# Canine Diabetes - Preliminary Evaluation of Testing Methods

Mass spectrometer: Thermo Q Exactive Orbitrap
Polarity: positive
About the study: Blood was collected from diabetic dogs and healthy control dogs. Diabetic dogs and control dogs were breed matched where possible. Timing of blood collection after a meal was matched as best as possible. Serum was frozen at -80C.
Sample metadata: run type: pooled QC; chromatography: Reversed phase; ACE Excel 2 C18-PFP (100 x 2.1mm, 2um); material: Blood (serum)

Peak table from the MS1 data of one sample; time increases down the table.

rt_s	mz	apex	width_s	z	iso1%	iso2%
825	99.014	2.0e5	1	-	-	-
826	89.008	7.0e5	1	-	-	-
826	92.006	1.2e5	4	-	-	-
827	89.008	6.9e5	2	-	-	-
827	255.231	1.3e5	4	-	-	-
827	279.101	5.7e5	2	1	23	-
827	251.069	2.9e5	2	1	20	-
827	347.124	2.5e5	2	1	22	-
827	325.142	1.4e5	2	1	25	-
827	149.988	1.2e5	107	-	-	-
828	91.027	1.6e5	11	-	-	-
828	181.988	4.9e5	239	-	-	-
828	92.006	1.5e5	6	-	-	-
828	111.142	1.3e5	2	-	-	-
828	91.008	3.6e5	6	-	-	-
829	89.008	8.1e5	1	-	-	-
829	110.897	1.2e5	3	-	-	-
829	70.991	1.9e5	7	-	-	-
830	108.023	2.3e5	92	-	-	-
830	77.999	1.2e5	14	-	-	-
830	92.503	2.9e5	6	-	-	-
830	158.986	1.9e5	161	-	-	-
830	204.138	7.1e5	2	1	13	-
830	223.988	5.2e5	190	-	-	-
830	156.990	4.6e5	286	-	-	-
830	131.022	1.6e5	103	-	-	-
830	207.501	1.1e5	54	-	-	-
831	89.008	7.8e5	1	-	-	-
832	249.086	7.7e5	2	1	15	-
832	205.097	5.0e5	2	1	12	-
832	383.193	3.1e5	2	1	25	-
832	188.070	1.6e5	2	-	-	-
832	89.008	6.7e5	1	-	-	-
832	99.014	1.9e5	27	-	-	-
832	77.998	1.2e5	4	-	-	-
832	361.211	1.0e5	2	1	34	-
832	110.989	3.0e5	19	-	-	-
832	91.008	3.3e5	2	-	-	-
832	88.509	1.2e5	6	-	-	-
832	92.503	3.2e5	1	-	-	-
832	84.058	1.1e5	26	-	-	-
833	92.006	1.2e5	2	-	-	-
834	92.503	2.9e5	1	-	-	-
834	371.100	1.7e5	2	1	37	22
834	234.546	1.5e5	2	2	41	-
834	405.262	1.5e5	3	-	-	-
834	389.111	5.3e5	2	1	33	20
834	406.137	1.5e5	2	-	-	-
834	92.006	1.1e5	4	-	-	-
834	297.082	1.1e5	2	1	30	-
835	209.153	7.1e5	2	1	13	-
835	92.503	2.6e5	2	-	-	-
835	89.008	7.4e5	1	-	-	-
835	90.008	1.3e5	2	-	-	-
836	89.008	6.5e5	1	-	-	-
836	91.008	3.4e5	2	-	-	-
836	114.516	1.2e5	27	-	-	-
836	111.053	2.4e5	2	-	-	-
836	90.008	1.2e5	4	-	-	-
837	327.250	1.9e5	3	1	19	-
837	322.294	1.3e5	3	1	15	-
837	77.999	1.2e5	4	-	-	-
837	92.503	3.1e5	4	-	-	-
837	89.008	7.0e5	1	-	-	-
838	255.231	1.7e5	3	-	-	-
838	89.008	6.6e5	1	-	-	-
838	225.221	1.1e5	12	-	-	-
839	316.320	1.8e5	3	-	-	-
839	88.509	1.1e5	2	-	-	-
839	89.008	6.9e5	2	-	-	-
839	70.012	1.3e5	7	-	-	-
839	91.008	3.3e5	2	-	-	-
839	325.142	1.5e5	2	1	23	-
840	82.022	1.1e5	1	-	-	-
840	91.008	3.5e5	1	-	-	-
840	111.053	1.9e5	2	-	-	-
840	88.509	1.3e5	2	-	-	-
840	196.493	1.3e5	63	-	-	-
840	82.022	1.2e5	5	-	-	-
841	89.008	7.3e5	2	-	-	-
841	91.008	3.2e5	2	-	-	-
841	70.991	2.0e5	11	-	-	-
841	91.027	1.2e5	4	-	-	-
841	92.006	1.2e5	5	-	-	-
842	707.166	1.1e5	19	-	-	-
842	702.212	2.3e5	18	1	67	52
843	134.044	1.9e5	2	-	-	-
843	410.347	1.8e5	3	1	29	-
843	91.027	1.2e5	5	-	-	-
843	97.514	2.3e5	47	-	-	-
843	92.503	2.9e5	4	-	-	-
844	89.008	6.8e5	1	-	-	-
844	88.509	1.1e5	4	-	-	-
845	92.006	1.4e5	3	-	-	-
845	91.005	1.5e5	5	-	-	-
845	82.022	1.1e5	4	-	-	-
846	89.008	7.4e5	2	-	-	-
846	110.989	3.3e5	27	-	-	-
846	282.909	2.3e5	110	-	-	-
846	100.011	1.6e5	73	-	-	-
846	102.066	1.1e5	20	-	-	-
847	89.008	7.2e5	2	-	-	-
847	283.224	3.0e5	3	1	19	-
847	91.027	1.0e5	1	-	-	-
847	371.276	2.8e5	2	1	19	-
847	295.226	1.1e5	5	-	-	-
847	249.184	5.4e5	2	1	17	-
847	366.320	4.7e5	3	1	19	-
847	349.294	2.2e5	3	-	-	-
849	89.008	6.7e5	2	-	-	-
849	363.219	4.3e5	2	-	-	-
849	92.503	3.5e5	6	-	-	-
849	90.008	1.1e5	5	-	-	-
850	89.008	6.4e5	1	-	-	-
850	91.027	1.0e5	2	-	-	-
850	300.289	1.6e5	4	1	23	-
850	92.006	1.1e5	3	-	-	-
851	322.237	3.4e5	3	1	23	-
851	308.221	1.4e5	1	-	-	-
851	89.008	6.4e5	1	-	-	-
851	322.294	6.1e5	2	1	19	-
851	203.106	5.1e5	2	1	12	-
851	305.268	3.2e5	2	1	22	-
851	299.161	2.7e5	2	1	18	-
851	161.096	2.2e5	2	-	-	-
851	255.231	1.7e5	3	-	-	-
852	327.250	5.9e5	2	1	21	-
852	219.606	2.4e5	2	2	29	-
852	318.062	2.3e5	2	-	-	-
852	228.592	2.1e5	2	2	22	-
852	208.079	1.7e5	2	2	29	-
852	229.590	1.1e5	2	-	-	-
852	111.053	1.9e5	3	-	-	-
852	228.268	2.7e5	3	1	18	-
853	70.991	2.0e5	12	-	-	-
853	78.999	1.2e5	14	-	-	-
853	213.184	2.6e5	3	-	-	-
853	93.503	1.1e5	27	-	-	-
853	92.006	1.3e5	2	-	-	-
853	89.008	6.8e5	1	-	-	-
853	92.503	2.8e5	6	-	-	-
854	89.008	7.2e5	2	-	-	-
854	111.987	1.3e5	83	-	-	-
855	283.262	2.6e5	2	-	-	-
855	70.991	1.9e5	2	-	-	-
855	90.008	1.3e5	22	-	-	-
856	365.134	1.0e5	2	1	19	-
857	111.038	6.8e5	3	-	-	-
857	99.014	1.7e5	21	-	-	-
857	274.216	1.1e5	2	-	-	-
857	261.242	2.9e5	2	1	19	-
857	139.075	1.5e5	3	-	-	-
857	251.200	5.1e5	2	1	17	-
857	283.224	4.4e5	2	1	16	-
857	502.373	1.1e5	4	1	31	-
858	111.142	1.2e5	3	-	-	-
858	91.027	1.2e5	2	-	-	-
858	219.174	7.1e5	2	1	16	-
858	89.008	6.9e5	3	-	-	-
858	92.503	3.0e5	4	-	-	-
858	70.991	1.9e5	3	-	-	-
859	91.008	3.7e5	6	-	-	-
859	92.006	1.1e5	2	-	-	-
859	269.247	2.8e5	2	1	21	-
860	91.008	3.7e5	1	-	-	-
860	291.229	2.5e5	2	1	15	-
860	241.215	1.4e5	18	-	-	-
860	283.262	2.1e5	3	1	22	-
861	89.008	6.9e5	2	-	-	-
861	110.991	2.4e5	2	-	-	-
861	92.006	1.2e5	6	-	-	-
861	458.347	2.0e5	4	1	33	-
862	89.008	6.9e5	3	-	-	-
862	91.008	3.8e5	4	-	-	-
863	88.509	1.3e5	15	-	-	-
863	94.045	3.2e5	3	-	-	-
864	70.991	2.0e5	6	-	-	-
864	92.503	3.2e5	6	-	-	-
864	310.309	1.5e5	2	1	23	-
865	328.320	1.8e5	2	1	19	-
865	658.509	1.1e5	5	1	42	-
866	414.320	3.0e5	4	1	30	-
866	419.276	2.1e5	4	1	27	-
866	70.991	1.5e5	1	-	-	-
866	92.006	1.4e5	2	-	-	-
866	91.008	3.6e5	2	-	-	-
867	283.262	6.5e5	2	1	20	-
867	92.503	3.4e5	9	-	-	-
867	110.989	3.3e5	17	-	-	-
868	92.006	1.1e5	2	-	-	-
868	70.991	1.9e5	4	-	-	-
868	89.008	6.7e5	5	-	-	-
868	111.051	3.3e5	92	-	-	-
868	104.030	2.2e5	19	-	-	-
868	227.200	2.3e5	5	-	-	-
868	92.006	1.3e5	3	-	-	-
868	77.999	1.1e5	12	-	-	-
869	614.481	1.3e5	5	1	40	-
869	227.127	1.1e5	4	-	-	-
870	375.249	3.4e5	4	-	-	-
870	370.294	2.9e5	3	1	31	-
870	84.058	1.2e5	24	-	-	-
870	88.509	1.1e5	13	-	-	-
871	113.518	4.5e5	222	-	-	-
871	328.320	1.6e5	2	-	-	-
871	310.310	1.5e5	2	1	23	-
871	262.143	4.2e5	2	1	19	-
871	118.028	3.3e5	235	-	-	-
872	70.991	1.9e5	7	-	-	-
872	341.265	1.1e5	3	-	-	-
872	81.520	8.6e5	2	-	-	-
873	570.457	1.7e5	5	1	35	-
873	91.006	1.4e5	6	-	-	-
874	81.520	8.1e5	2	-	-	-
874	221.153	1.3e5	2	-	-	-
875	89.008	5.8e5	1	-	-	-
875	283.262	5.0e5	2	1	18	-
875	468.389	1.4e5	3	-	-	-
875	74.060	3.6e5	21	-	-	-
875	92.503	3.0e5	6	-	-	-
876	163.075	7.2e5	6	1	10	-
876	343.153	4.7e5	2	1	23	-
876	360.180	2.9e5	2	1	24	-
876	81.520	8.3e5	2	-	-	-
876	89.008	5.9e5	2	-	-	-
876	297.241	1.4e5	4	-	-	-
876	114.517	1.1e5	3	-	-	-
877	92.006	1.1e5	7	-	-	-
877	134.032	1.3e5	39	-	-	-
877	526.430	3.0e5	4	1	31	-
878	403.247	1.9e5	7	-	-	-
878	443.240	1.5e5	8	1	31	-
878	92.006	1.3e5	2	-	-	-
879	85.076	2.7e5	1	-	-	-
879	424.362	2.2e5	3	1	32	-
879	112.048	1.3e5	67	-	-	-
879	429.318	1.2e5	3	-	-	-
879	78.999	1.2e5	40	-	-	-
880	92.503	3.0e5	1	-	-	-
880	89.008	6.2e5	2	-	-	-
880	81.520	7.5e5	4	-	-	-
880	70.991	1.8e5	3	-	-	-
880	299.257	1.3e5	9	-	-	-
881	400.310	1.0e5	4	-	-	-
881	482.404	5.1e5	6	1	32	-
882	70.991	1.8e5	1	-	-	-
882	487.360	1.3e5	5	-	-	-
882	81.520	6.4e5	1	-	-	-
883	313.142	5.1e5	2	1	22	-
883	275.257	2.4e5	2	1	15	-
883	297.240	3.0e5	3	1	15	-
883	335.125	1.2e5	2	-	-	-
883	81.520	7.2e5	2	-	-	-
883	209.069	4.5e5	2	-	-	-
883	301.140	3.4e5	3	1	25	-
883	230.580	2.6e5	2	2	33	-
883	190.049	1.5e5	2	-	-	-
883	229.582	7.5e5	2	2	24	-
883	210.066	1.7e5	2	2	31	-
883	208.069	1.6e5	2	-	-	-
883	220.596	1.0e5	3	-	-	-
883	363.309	1.8e5	2	-	-	-
883	112.048	1.2e5	10	-	-	-
884	283.262	1.2e5	3	-	-	-
884	209.571	1.1e5	2	-	-	-
884	331.339	7.1e5	4	1	13	-
884	70.991	1.8e5	3	-	-	-
884	89.008	6.0e5	2	-	-	-
884	228.232	3.1e5	3	1	17	-
884	385.291	2.7e5	2	1	23	-
884	91.005	1.3e5	2	-	-	-
884	380.336	4.6e5	2	1	24	-
885	851.251	1.3e5	21	-	-	-
885	91.008	3.7e5	3	-	-	-
885	92.006	1.4e5	6	-	-	-
885	111.051	3.0e5	10	-	-	-
885	91.502	1.9e5	43	-	-	-
885	439.381	2.2e5	5	1	18	-
886	89.008	5.9e5	2	-	-	-
886	421.351	1.4e5	6	1	31	-
886	81.520	6.2e5	3	-	-	-
886	443.333	4.0e5	6	1	25	-
886	438.378	8.5e5	6	-	-	-
886	256.299	4.0e5	13	-	-	-
886	91.008	3.4e5	3	-	-	-
886	852.249	1.4e5	20	1	45	-
887	850.250	1.8e5	20	-	-	-
887	92.503	3.0e5	9	-	-	-
888	89.008	6.1e5	2	-	-	-
888	74.060	3.4e5	18	-	-	-
888	110.990	3.2e5	13	-	-	-
888	336.310	6.6e5	2	-	-	-
888	319.283	3.1e5	2	-	-	-
889	341.265	4.8e5	2	1	22	-
889	190.071	3.5e5	2	-	-	-
889	286.310	3.4e5	4	1	22	-
889	223.063	3.3e5	2	1	15	13
889	371.100	1.9e5	3	-	-	-
889	149.045	1.8e5	2	-	-	-
889	92.006	1.5e5	4	-	-	-
889	297.081	2.4e5	2	-	-	-
889	337.313	1.2e5	2	-	-	-
889	81.520	5.7e5	2	-	-	-
889	89.008	5.6e5	4	-	-	-
890	114.518	1.1e5	2	-	-	-
890	81.520	5.4e5	1	-	-	-
890	400.310	1.4e5	7	-	-	-
890	92.503	3.2e5	3	-	-	-
890	526.430	1.1e5	5	1	41	-
891	377.325	3.5e5	7	-	-	-
891	399.307	5.3e5	7	-	-	-
891	70.991	1.8e5	2	-	-	-
892	81.520	5.4e5	2	-	-	-
892	141.528	1.5e5	28	-	-	-
892	311.255	1.7e5	8	1	23	-
893	70.991	1.6e5	1	-	-	-
893	112.050	1.1e5	12	-	-	-
893	92.006	1.1e5	4	-	-	-
893	89.008	5.8e5	1	-	-	-
893	90.526	5.5e5	3	-	-	-
893	110.991	2.9e5	3	-	-	-
893	103.955	1.1e5	50	-	-	-
893	122.096	1.2e5	22	-	-	-
894	92.503	3.0e5	2	-	-	-
894	70.991	1.8e5	1	-	-	-
894	71.085	1.3e5	1	-	-	-
894	92.006	1.3e5	1	-	-	-
894	89.008	5.5e5	3	-	-	-
894	78.999	1.1e5	2	-	-	-
894	111.985	1.1e5	1	-	-	-
895	91.008	3.6e5	3	-	-	-
895	71.085	3.0e5	1	-	-	-
895	297.240	2.4e5	3	-	-	-
895	83.041	1.2e5	2	-	-	-
895	304.298	3.1e5	2	-	-	-
895	275.257	2.6e5	3	-	-	-
895	351.328	2.1e5	9	-	-	-
895	70.991	1.7e5	2	-	-	-
895	243.387	1.5e5	2	-	-	-
895	110.023	4.0e5	4	-	-	-
895	111.051	3.1e5	2	-	-	-
895	92.006	1.1e5	1	-	-	-
896	90.526	5.1e5	1	-	-	-
896	84.057	2.7e5	3	-	-	-
896	85.101	1.2e5	3	-	-	-
896	356.284	1.6e5	8	-	-	-
896	196.493	1.1e5	1	-	-	-
896	120.527	1.1e5	3	-	-	-
896	71.085	3.6e5	2	-	-	-
896	108.518	2.0e5	13	-	-	-
896	111.038	9.0e5	8	-	-	-
896	355.281	6.0e5	10	-	-	-
896	333.298	3.7e5	8	1	24	-
896	241.885	3.0e5	3	-	-	-
896	92.503	3.0e5	2	-	-	-
896	242.674	2.8e5	2	-	-	-
896	84.057	2.7e5	2	-	-	-
896	574.575	2.4e5	3	-	-	-
896	151.096	1.1e5	16	-	-	-
897	350.325	8.9e5	11	-	-	-
897	74.096	1.9e5	399	-	-	-
897	111.142	1.4e5	1	-	-	-
897	141.091	1.2e5	1	-	-	-
897	242.686	1.3e5	3	-	-	-
897	111.986	1.2e5	8	-	-	-
898	152.047	1.2e5	4	-	-	-
898	81.520	5.2e5	5	-	-	-
898	110.988	3.1e5	8	-	-	-
898	299.256	2.0e5	3	-	-	-
898	92.006	1.5e5	3	-	-	-
898	121.023	3.7e5	7	-	-	-
898	92.503	3.1e5	2	-	-	-
898	83.080	1.3e5	4	-	-	-
899	89.008	5.7e5	3	-	-	-
899	70.991	2.1e5	2	-	-	-
899	102.066	1.1e5	2	-	-	-
899	83.041	1.1e5	3	-	-	-
900	113.070	1.2e5	1	-	-	-
900	443.333	1.1e5	5	1	40	-
900	114.518	1.1e5	2	-	-	-
900	78.999	1.0e5	1	-	-	-
900	81.520	4.3e5	2	-	-	-
900	90.526	5.8e5	6	-	-	-
900	438.378	2.5e5	7	1	34	-
900	84.057	1.7e5	5	-	-	-
901	110.990	3.1e5	3	-	-	-
901	70.991	1.4e5	1	-	-	-
901	92.503	2.8e5	2	-	-	-
901	81.520	4.6e5	3	-	-	-
902	70.991	1.7e5	2	-	-	-
902	92.006	1.2e5	2	-	-	-
902	138.541	1.1e5	5	-	-	-
902	241.215	1.1e5	6	-	-	-
902	85.076	4.2e5	1	-	-	-
902	199.169	5.1e5	3	1	17	-
902	111.116	2.4e5	2	-	-	-
902	311.254	2.1e5	6	1	23	-
902	403.232	1.9e5	2	-	-	-
902	289.273	1.6e5	4	-	-	-
902	425.214	1.3e5	2	1	30	-
